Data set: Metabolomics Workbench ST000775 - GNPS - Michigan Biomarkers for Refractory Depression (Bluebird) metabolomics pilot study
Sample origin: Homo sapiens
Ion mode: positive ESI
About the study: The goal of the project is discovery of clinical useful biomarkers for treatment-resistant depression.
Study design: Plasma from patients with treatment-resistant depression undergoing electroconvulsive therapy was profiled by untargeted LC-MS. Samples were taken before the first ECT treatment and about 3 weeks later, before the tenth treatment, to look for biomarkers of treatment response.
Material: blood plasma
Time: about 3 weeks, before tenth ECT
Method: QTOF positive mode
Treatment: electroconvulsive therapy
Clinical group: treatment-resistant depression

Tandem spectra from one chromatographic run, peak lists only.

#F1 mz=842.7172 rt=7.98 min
[784.586 1000; 184.074 974; 766.659 297; 835.667 227; 59.063 74; 604.597 73; 840.021 69; 784.658 67; 824.715 65; 680.648 51]

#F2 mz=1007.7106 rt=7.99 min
[813.684 1000; 1007.717 242; 184.074 134]

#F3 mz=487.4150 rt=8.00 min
[427.015 1000; 427.344 291; 232.983 244; 203.106 223; 445.023 188; 324.913 187; 165.088 179; 429.353 114; 427.367 109; 426.825 106; 429.374 99; 343.203 83; 177.088 82; 263.167 78]

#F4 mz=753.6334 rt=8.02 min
[693.496 1000; 633.475 460; 321.212 225; 753.622 92; 694.501 56; 377.241 49; 295.198 45; 573.456 23; 633.547 23; 723.578 22; 339.220 21; 634.470 18; 620.497 15; 351.223 14]

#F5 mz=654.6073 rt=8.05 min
[59.063 1000; 621.515 345; 637.314 105; 60.064 77; 617.503 48; 581.237 31; 313.282 31; 617.536 24; 339.281 19; 577.526 19]

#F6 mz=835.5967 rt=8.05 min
[776.588 1000; 652.594 539; 835.589 141; 184.073 71; 800.509 34; 715.455 27]

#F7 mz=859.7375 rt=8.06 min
[801.684 1000; 184.073 199; 783.676 11]

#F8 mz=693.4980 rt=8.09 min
[693.494 1000; 633.475 345; 321.211 274; 576.573 120; 295.196 52; 499.439 43; 236.239 37; 339.227 33; 594.598 31; 594.573 24; 377.232 22; 377.251 19; 558.557 19; 313.212 17]

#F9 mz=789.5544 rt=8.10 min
[195.036 1000; 184.074 337; 789.556 150; 116.969 51; 185.079 40; 186.081 16; 787.072 12]

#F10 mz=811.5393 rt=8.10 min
[617.512 1000; 793.675 479; 217.019 443; 811.535 261; 184.074 200; 631.624 163; 262.256 60; 613.613 56; 263.256 36; 630.609 28; 752.587 23; 628.550 15; 612.612 15; 185.077 15]

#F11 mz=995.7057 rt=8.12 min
[801.683 1000; 184.074 117; 401.194 16; 875.504 11]

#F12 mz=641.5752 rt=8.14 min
[606.543 1000; 641.578 467; 341.298 288; 340.293 282; 342.302 184; 624.556 98; 195.036 67; 339.286 63; 605.534 58; 604.534 48; 339.303 43; 389.067 40; 371.057 38; 623.566 18]

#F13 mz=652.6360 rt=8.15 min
[634.621 1000; 59.062 946; 355.279 390; 616.578 339; 547.483 329; 617.566 308; 366.373 269; 617.523 262; 309.281 262; 617.580 236; 634.659 188; 604.621 183; 311.285 182; 635.379 177]

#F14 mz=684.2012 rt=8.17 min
[684.201 1000; 429.089 331; 341.018 225; 355.070 128; 221.086 55; 281.051 35; 267.000 30; 207.033 29; 400.981 21; 359.029 16; 147.066 15; 295.104 14; 445.123 12; 489.056 12]

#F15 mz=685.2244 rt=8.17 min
[430.089 1000; 341.020 528; 429.088 494; 342.017 476; 355.072 338; 356.073 290; 221.085 157; 401.988 116; 281.053 103; 222.083 96; 207.032 80; 267.000 75; 282.049 73; 147.066 54]

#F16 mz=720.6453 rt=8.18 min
[720.645 1000; 579.535 611; 100.113 290; 603.590 139; 621.600 115; 660.492 98; 322.219 54; 184.071 51; 718.377 48; 603.570 41; 369.358 39; 321.206 34; 262.253 34; 660.539 31]

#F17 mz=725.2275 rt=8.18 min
[725.234 1000; 643.535 267; 621.039 255; 427.011 155; 59.064 146; 603.032 89; 643.595 30; 324.901 25; 665.016 24; 578.532 22; 195.032 16; 722.925 13; 425.337 10]

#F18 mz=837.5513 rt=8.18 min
[643.530 1000; 778.604 614; 837.556 505; 654.612 271; 217.019 247; 184.074 41; 642.590 28; 835.002 27; 652.610 19; 641.466 19]

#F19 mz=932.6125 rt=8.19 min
[932.620 1000; 876.558 579; 219.174 498; 255.141 254; 311.204 181; 874.678 179; 820.480 144; 764.395 97; 199.074 77; 874.639 75; 872.635 74; 850.592 59; 820.506 56; 692.589 53]

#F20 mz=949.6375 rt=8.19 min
[949.642 1000; 219.176 266; 932.622 142; 255.137 122; 311.205 89; 876.566 83; 820.493 81; 876.533 78; 764.432 64; 714.446 44; 889.629 36; 199.076 34; 764.400 22; 658.395 18]

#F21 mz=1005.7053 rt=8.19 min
[1005.703 1000; 932.616 321; 311.202 273; 876.547 219; 219.174 173; 255.139 140; 820.492 80; 367.266 55; 764.432 50; 988.773 37; 423.326 36; 932.673 32; 199.075 32; 811.617 28]

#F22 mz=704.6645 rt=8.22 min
[704.666 1000; 59.062 160; 628.609 48; 184.071 47; 370.363 18; 369.361 15; 668.591 11; 646.616 11; 262.254 10; 628.650 9; 589.552 8; 543.054 8; 264.273 7; 644.531 6]

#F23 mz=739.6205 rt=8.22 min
[739.616 1000; 369.352 98; 722.609 91; 722.554 76; 370.364 75; 466.369 63; 371.175 56; 59.062 53; 680.512 51; 622.632 48; 487.424 43; 466.352 42; 306.280 34; 429.379 30]

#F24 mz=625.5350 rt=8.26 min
[625.529 1000; 59.062 161; 237.085 91; 195.034 48; 608.195 42; 431.112 37; 221.084 36; 222.091 34; 296.102 30; 369.119 28; 370.116 25; 282.052 24; 295.100 24; 207.031 21]

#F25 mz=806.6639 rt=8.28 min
[806.658 1000; 184.073 705; 623.497 122; 748.604 103; 747.502 73; 747.451 44; 748.649 41; 763.568 36; 643.000 33; 796.640 31; 681.301 28; 605.525 27]

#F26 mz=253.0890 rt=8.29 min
[195.037 1000; 116.969 735; 59.064 427; 253.090 99; 134.979 62; 88.938 30; 152.989 28; 114.952 26]

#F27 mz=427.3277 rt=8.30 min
[427.326 1000; 418.320 244; 162.947 152; 264.266 125; 222.021 56; 184.077 30; 295.202 27; 232.987 22; 262.982 19; 136.932 17; 406.325 16; 118.920 15; 177.990 14; 344.987 13]

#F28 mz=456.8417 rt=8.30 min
[427.326 1000; 396.988 571; 314.986 370; 162.948 195; 264.270 159; 456.845 155; 418.316 125; 397.017 99; 426.819 90; 184.074 76; 427.846 75; 293.023 64; 427.827 58; 232.992 57]

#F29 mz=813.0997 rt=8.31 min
[184.073 1000; 794.668 192; 779.601 124; 810.671 107; 795.663 91; 751.563 70; 788.599 67; 778.587 67; 614.630 59; 632.624 56; 185.074 56; 808.582 49; 810.569 39; 264.268 39]

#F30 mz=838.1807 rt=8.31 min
[778.607 1000; 779.611 714; 654.614 623; 655.617 355; 838.187 146; 614.632 22; 146.981 21; 836.021 14; 834.991 13]
